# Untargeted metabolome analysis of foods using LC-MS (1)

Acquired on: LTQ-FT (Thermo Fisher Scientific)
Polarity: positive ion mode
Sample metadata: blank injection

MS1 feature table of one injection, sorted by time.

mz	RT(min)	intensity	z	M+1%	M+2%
198.185	103.15	3.1e3	-	-	-
394.593	103.18	6.0e3	-	-	-
700.558	103.18	5.0e3	1	45	-
920.692	103.18	4.1e3	-	-	-
805.495	103.21	3.4e3	1	45	-
460.340	103.21	2.6e3	-	-	-
953.586	103.25	2.8e3	-	-	-
552.431	103.28	6.0e3	-	-	-
424.949	103.28	4.7e3	-	-	-
460.362	103.28	3.3e3	-	-	-
502.212	103.28	3.0e3	-	-	-
746.464	103.28	2.7e3	-	-	-
638.217	103.28	2.6e3	-	-	-
1381.017	103.31	4.6e3	-	-	-
394.598	103.31	4.4e3	-	-	-
1104.821	103.31	3.5e3	-	-	-
552.444	103.31	3.2e3	-	-	-
937.866	103.31	2.8e3	-	-	-
436.273	103.34	3.3e3	-	-	-
198.185	103.34	2.8e3	-	-	-
788.611	103.34	2.7e3	-	-	-
524.307	103.38	2.6e3	-	-	-
377.229	103.38	2.5e3	-	-	-
410.275	103.41	3.1e3	-	-	-
472.294	103.41	2.8e3	-	-	-
686.542	103.41	2.8e3	-	-	-
730.569	103.41	2.5e3	-	-	-
552.415	103.44	5.5e3	-	-	-
424.938	103.44	4.4e3	-	-	-
249.206	103.44	2.8e3	-	-	-
392.264	103.48	4.3e3	-	-	-
424.954	103.48	3.7e3	-	-	-
280.248	103.48	3.3e3	-	-	-
394.588	103.48	3.1e3	-	-	-
406.244	103.51	2.9e3	-	-	-
642.516	103.54	3.2e3	-	-	-
440.304	103.58	3.8e3	-	-	-
639.558	103.61	2.8e3	-	-	-
789.135	103.64	5.4e3	-	-	-
424.930	103.64	3.7e3	-	-	-
878.543	103.64	2.6e3	-	-	-
818.507	103.64	2.6e3	1	52	-
460.341	103.64	2.5e3	-	-	-
460.354	103.68	3.5e3	-	-	-
392.264	103.71	5.3e3	1	20	-
1104.803	103.71	3.1e3	-	-	-
280.248	103.71	3.0e3	-	-	-
436.273	103.78	3.1e3	-	-	-
249.206	103.82	2.5e3	-	-	-
424.946	103.85	4.7e3	-	-	-
920.692	103.85	3.0e3	-	-	-
540.302	103.89	2.5e3	-	-	-
460.344	103.89	2.5e3	-	-	-
922.570	103.89	2.4e3	-	-	-
730.454	103.92	3.1e3	1	56	-
584.474	103.92	3.1e3	-	-	-
774.480	103.92	2.6e3	-	-	-
472.294	103.92	2.5e3	-	-	-
422.294	103.95	5.0e3	-	-	-
612.506	103.95	4.1e3	-	-	-
564.882	103.98	4.3e3	-	-	-
672.411	103.98	3.9e3	-	-	-
502.194	103.98	3.7e3	-	-	-
424.254	103.98	3.4e3	-	-	-
802.626	103.98	3.0e3	-	-	-
424.919	104.02	3.5e3	-	-	-
460.327	104.02	2.5e3	-	-	-
789.125	104.05	5.0e3	-	-	-
552.399	104.05	4.8e3	-	-	-
460.335	104.05	3.0e3	-	-	-
424.925	104.08	4.2e3	-	-	-
394.574	104.08	3.7e3	-	-	-
502.184	104.08	2.8e3	-	-	-
552.408	104.11	4.1e3	-	-	-
1380.948	104.11	4.0e3	-	-	-
394.584	104.15	4.5e3	-	-	-
378.285	104.15	3.1e3	-	-	-
644.592	104.18	5.0e3	-	-	-
868.227	104.18	4.0e3	1	64	47
716.553	104.18	3.1e3	1	52	-
758.600	104.21	3.2e3	-	-	-
502.196	104.21	3.2e3	-	-	-
616.355	104.21	2.5e3	-	-	-
789.156	104.24	6.0e3	-	-	-
672.527	104.27	3.5e3	1	48	-
686.543	104.27	2.7e3	1	41	-
424.941	104.33	4.5e3	-	-	-
424.255	104.33	3.2e3	-	-	-
552.413	104.36	6.1e3	-	-	-
996.607	104.36	3.0e3	-	-	-
271.188	104.42	2.5e3	-	-	-
628.500	104.45	4.8e3	-	-	-
568.479	104.45	3.4e3	-	-	-
761.468	104.45	3.3e3	-	-	-
424.928	104.45	3.3e3	-	-	-
654.576	104.48	4.0e3	-	-	-
249.206	104.48	2.7e3	-	-	-
789.177	104.51	5.8e3	-	-	-
424.948	104.51	4.8e3	-	-	-
502.202	104.51	3.3e3	-	-	-
584.474	104.54	5.8e3	1	32	-
714.574	104.60	4.0e3	-	-	-
1104.798	104.60	2.9e3	-	-	-
694.496	104.60	2.5e3	-	-	-
1072.311	104.63	5.2e3	-	-	-
1380.982	104.63	5.0e3	-	-	-
540.448	104.63	4.0e3	1	34	-
565.567	104.63	3.0e3	-	-	-
297.290	104.66	3.6e3	-	-	-
280.248	104.69	3.9e3	-	-	-
789.143	104.72	5.8e3	-	-	-
820.501	104.72	4.1e3	-	-	-
920.661	104.72	3.4e3	-	-	-
496.421	104.72	3.2e3	-	-	-
834.517	104.72	2.7e3	-	-	-
794.334	104.75	5.5e3	-	-	-
282.279	104.75	4.7e3	-	-	-
1074.309	104.78	4.6e3	1	69	-
394.589	104.78	3.9e3	-	-	-
440.249	104.81	3.0e3	-	-	-
424.951	104.84	5.6e3	-	-	-
502.208	104.84	3.8e3	-	-	-
795.336	104.84	3.6e3	-	-	-
436.273	104.84	2.6e3	-	-	-
542.318	104.84	2.5e3	-	-	-
552.421	104.87	6.0e3	-	-	-
854.212	104.87	4.5e3	1	59	53
776.474	104.87	2.9e3	-	-	-
789.161	104.90	5.4e3	-	-	-
593.158	104.90	4.0e3	1	58	-
865.531	104.90	3.3e3	-	-	-
805.494	104.90	3.3e3	-	-	-
1073.311	104.92	5.0e3	-	-	-
1090.324	104.92	3.3e3	-	-	-
613.764	104.92	2.5e3	-	-	-
1013.308	104.95	3.7e3	1	98	55
998.292	104.95	3.0e3	1	87	79
552.424	104.95	2.9e3	-	-	-
424.922	104.98	3.9e3	-	-	-
460.331	104.98	2.9e3	-	-	-
324.206	105.12	5.1e3	-	-	-
284.910	105.12	4.3e3	-	-	-
518.461	105.15	6.0e3	2	79	-
839.159	105.15	5.9e3	-	-	-
751.768	105.15	5.7e3	-	-	-
480.489	105.15	5.7e3	-	-	-
518.741	105.15	5.6e3	-	-	-
560.756	105.15	5.6e3	-	-	-
1343.872	105.15	5.5e3	-	-	-
520.336	105.15	5.4e3	2	47	-
517.343	105.15	5.4e3	-	-	-
353.832	105.15	5.3e3	-	-	-
518.835	105.15	5.2e3	-	-	-
517.964	105.15	5.1e3	-	-	-
611.602	105.15	4.8e3	-	-	-
479.849	105.15	4.8e3	-	-	-
195.009	105.15	4.8e3	-	-	-
966.116	105.15	4.7e3	-	-	-
262.635	105.15	4.7e3	-	-	-
518.710	105.15	4.5e3	-	-	-
492.816	105.15	4.4e3	-	-	-
561.632	105.15	4.4e3	-	-	-
613.689	105.15	4.3e3	-	-	-
1109.609	105.15	4.1e3	-	-	-
840.139	105.15	4.0e3	-	-	-
242.034	105.15	4.0e3	-	-	-
611.949	105.15	4.0e3	-	-	-
450.503	105.15	4.0e3	-	-	-
519.709	105.15	3.9e3	2	94	-
480.704	105.15	3.9e3	-	-	-
750.983	105.15	3.8e3	-	-	-
837.207	105.15	3.8e3	-	-	-
844.082	105.15	3.7e3	-	-	-
745.537	105.15	3.7e3	-	-	-
481.776	105.15	3.6e3	-	-	-
614.039	105.15	3.5e3	-	-	-
516.971	105.15	3.5e3	-	-	-
518.337	105.15	3.5e3	-	-	-
635.667	105.15	3.5e3	-	-	-
533.767	105.15	3.4e3	-	-	-
448.537	105.15	3.4e3	-	-	-
562.509	105.15	3.4e3	-	-	-
713.564	105.15	3.4e3	-	-	-
519.584	105.15	3.3e3	-	-	-
559.883	105.15	3.3e3	-	-	-
845.073	105.15	3.2e3	-	-	-
565.605	105.15	3.2e3	-	-	-
1118.863	105.15	3.2e3	-	-	-
481.992	105.15	3.2e3	-	-	-
480.811	105.15	3.1e3	-	-	-
564.127	105.15	3.1e3	-	-	-
957.120	105.15	3.1e3	-	-	-
518.586	105.15	3.1e3	-	-	-
519.960	105.15	3.0e3	-	-	-
516.229	105.15	3.0e3	-	-	-
517.219	105.15	2.9e3	-	-	-
448.258	105.15	2.9e3	-	-	-
501.011	105.15	2.9e3	-	-	-
517.467	105.15	2.9e3	-	-	-
516.847	105.15	2.8e3	-	-	-
